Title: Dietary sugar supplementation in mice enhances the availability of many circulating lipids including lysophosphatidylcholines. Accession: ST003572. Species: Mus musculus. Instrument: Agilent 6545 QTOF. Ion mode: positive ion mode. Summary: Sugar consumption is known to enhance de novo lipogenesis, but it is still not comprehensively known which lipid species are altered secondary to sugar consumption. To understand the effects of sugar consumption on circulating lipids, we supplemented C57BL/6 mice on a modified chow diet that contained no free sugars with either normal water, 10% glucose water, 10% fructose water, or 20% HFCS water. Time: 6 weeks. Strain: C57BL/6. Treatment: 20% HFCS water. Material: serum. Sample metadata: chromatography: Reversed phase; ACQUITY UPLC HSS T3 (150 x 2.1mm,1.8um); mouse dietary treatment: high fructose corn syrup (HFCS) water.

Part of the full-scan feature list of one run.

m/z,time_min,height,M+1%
593.6,12.68,7.1e2,-
1094.8,12.68,7.0e2,-
647.4,12.68,6.2e2,-
473.3,12.68,4.5e2,-
588.8,12.68,3.1e2,-
440.9,12.69,1.7e3,-
645.6,12.69,1.4e3,45
435.3,12.69,1.2e3,30
1095.0,12.69,7.0e2,-
748.7,12.69,5.2e2,-
615.6,12.69,4.8e2,-
224.9,12.69,4.3e2,-
356.4,12.69,3.6e2,-
1012.7,12.69,3.2e2,-
236.9,12.70,9.4e2,-
457.3,12.70,5.4e2,-
350.3,12.70,5.3e2,-
610.8,12.70,5.1e2,-
456.8,12.70,5.0e2,-
371.2,12.70,3.6e2,-
946.8,12.70,3.6e2,-
280.3,12.71,1.4e3,22
329.2,12.71,1.1e3,-
307.3,12.71,9.2e2,-
302.2,12.71,8.8e2,-
792.8,12.71,7.8e2,-
214.9,12.71,7.0e2,-
412.9,12.71,6.4e2,-
550.9,12.71,4.6e2,-
632.8,12.71,4.5e2,-
836.7,12.71,4.2e2,-
257.3,12.71,3.9e2,-
621.3,12.71,3.3e2,-
594.8,12.71,1.4e3,-
616.8,12.71,1.3e3,-
202.9,12.71,1.2e3,-
408.3,12.71,1.0e3,-
1095.3,12.71,6.5e2,-
434.8,12.71,6.4e2,-
968.8,12.71,4.8e2,-
196.9,12.71,4.2e2,-
858.7,12.71,4.0e2,-
990.7,12.71,3.8e2,-
323.3,12.72,4.7e2,-
654.8,12.72,4.2e2,-
671.6,12.73,9.8e2,-
770.8,12.73,7.7e2,-
1095.4,12.73,5.7e2,-
405.3,12.73,3.8e2,-
594.8,12.74,1.1e3,-
638.8,12.74,8.7e2,-
641.6,12.74,5.4e2,-
441.3,12.75,3.1e2,-
649.7,12.76,1.3e3,63
660.5,12.76,3.9e2,-
505.4,12.76,3.5e2,-
376.3,12.77,1.9e3,36
422.3,12.77,3.1e2,-
617.6,12.78,5.4e2,-
462.8,12.79,1.0e3,-
594.8,12.79,7.5e2,-
167.1,12.79,6.6e2,-
716.4,12.79,3.8e2,-
223.2,12.79,3.4e2,-
153.1,12.80,7.2e2,-
892.5,12.80,3.3e2,-
265.3,12.81,5.5e2,-
163.1,12.81,5.5e2,-
552.5,12.81,5.0e2,-
237.2,12.81,3.6e2,-
184.2,12.81,2.0e3,17
195.2,12.81,4.1e2,-
383.4,12.82,8.0e2,-
514.3,12.82,5.6e2,-
181.2,12.82,5.4e2,-
205.2,12.82,4.1e2,-
209.2,12.82,3.8e2,-
315.2,12.82,3.3e2,-
296.3,12.83,1.8e3,26
536.4,12.83,9.9e2,45
269.3,12.83,8.0e2,-
227.2,12.83,5.4e2,-
290.3,12.84,1.4e3,27
191.2,12.84,3.4e2,-
552.5,12.86,6.7e2,-
177.2,12.86,4.9e2,-
528.4,12.91,4.3e2,-
616.5,12.95,4.2e2,-
858.7,12.95,3.2e2,-
411.4,12.99,5.3e2,-
508.5,13.02,4.1e2,-
456.8,13.02,3.9e2,-
702.2,13.07,7.4e2,57
704.2,13.08,3.2e2,-
729.2,13.10,3.2e2,-
264.9,13.11,1.3e3,-
760.5,13.13,4.1e2,-
376.3,13.18,9.6e2,26
858.7,13.18,3.3e2,-
170.2,13.19,8.9e2,-
